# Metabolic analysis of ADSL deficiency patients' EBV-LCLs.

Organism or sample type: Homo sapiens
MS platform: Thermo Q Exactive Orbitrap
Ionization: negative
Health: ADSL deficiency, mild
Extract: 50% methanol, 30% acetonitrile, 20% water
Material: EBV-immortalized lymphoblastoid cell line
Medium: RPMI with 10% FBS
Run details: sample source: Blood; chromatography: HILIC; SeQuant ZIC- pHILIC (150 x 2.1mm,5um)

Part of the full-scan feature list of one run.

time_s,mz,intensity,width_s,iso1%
242,141.011,5.6e4,6,-
244,73.030,4.8e5,24,-
244,176.817,2.5e5,110,-
244,219.164,1.2e5,28,-
244,303.998,1.1e5,32,-
245,128.043,3.2e5,8,-
245,128.077,1.3e5,25,-
245,361.947,1.1e5,25,-
245,128.058,9.9e4,13,-
245,190.016,7.7e4,19,-
245,366.167,7.7e4,15,-
245,146.048,7.4e4,9,-
246,129.032,4.2e5,9,-
246,128.049,3.6e5,6,-
246,224.023,1.1e5,26,-
246,128.154,6.3e4,21,-
246,401.939,5.6e4,10,-
248,128.020,3.7e5,8,-
248,180.813,2.0e5,83,-
248,349.126,1.3e5,16,-
248,317.079,9.3e4,20,-
248,428.989,8.4e4,15,-
248,311.114,5.2e4,11,-
249,129.092,6.6e5,15,-
249,126.020,2.5e5,33,-
249,226.083,1.8e5,15,-
249,219.186,1.2e5,26,-
249,203.056,5.6e4,16,-
249,167.054,5.4e4,57,-
250,128.030,6.4e5,10,-
250,129.056,5.1e5,26,-
250,128.031,4.1e5,9,-
250,128.052,3.3e5,8,-
250,232.925,2.0e5,8,-
250,379.978,1.9e5,28,-
250,134.866,8.4e4,13,-
250,103.015,7.2e4,16,-
250,139.076,6.3e4,6,-
250,111.009,5.9e4,21,-
250,183.139,5.3e4,11,-
250,108.046,5.3e4,21,-
250,86.000,5.1e4,86,-
251,144.030,4.9e5,20,-
251,128.022,3.1e5,5,-
251,129.041,1.1e5,16,-
251,140.986,9.8e4,28,-
251,160.849,7.5e4,6,-
251,110.036,6.9e4,16,-
251,190.016,6.9e4,6,-
251,84.046,6.5e4,9,-
253,116.035,6.6e5,10,-
253,297.071,2.9e5,16,-
253,125.900,2.7e5,34,-
253,155.010,1.7e5,30,-
253,333.131,6.4e4,19,-
253,251.148,6.2e4,20,-
254,295.974,1.9e5,44,-
254,281.112,1.0e5,14,-
254,208.029,9.7e4,24,-
254,127.994,9.4e4,28,-
254,158.082,8.7e4,93,-
254,177.040,5.3e4,47,-
255,129.019,2.5e5,89,-
255,114.936,1.4e5,16,-
255,146.052,1.4e5,29,-
255,134.865,1.0e5,43,-
255,130.092,9.9e4,16,-
255,143.916,8.2e4,10,-
255,131.012,5.8e4,8,-
256,128.020,2.3e5,6,-
256,132.092,7.1e4,13,-
256,146.063,5.3e4,9,-
258,98.025,6.5e5,14,5
258,175.061,1.1e5,90,-
258,307.167,9.5e4,62,-
258,130.095,8.7e4,6,-
258,273.993,6.6e4,24,-
258,92.996,6.5e4,23,-
258,223.799,5.9e4,16,-
259,330.172,4.9e4,18,-
260,187.072,4.0e5,34,-
260,125.900,2.5e5,33,-
260,176.002,2.0e5,28,-
260,132.868,1.6e5,68,-
260,141.056,8.4e4,49,-
260,118.005,7.2e4,11,-
260,204.088,6.2e4,14,-
261,253.217,8.1e4,47,-
261,241.108,6.2e4,20,-
261,297.244,5.1e4,72,-
263,144.030,5.5e5,10,8
263,444.200,6.8e4,51,-
263,171.031,6.3e4,106,-
264,73.030,4.7e5,37,-
264,189.041,3.2e5,30,-
264,124.992,3.0e5,26,-
264,146.049,2.6e5,5,-
264,104.035,2.0e5,31,-
264,148.050,1.5e5,30,-
264,146.053,1.1e5,11,-
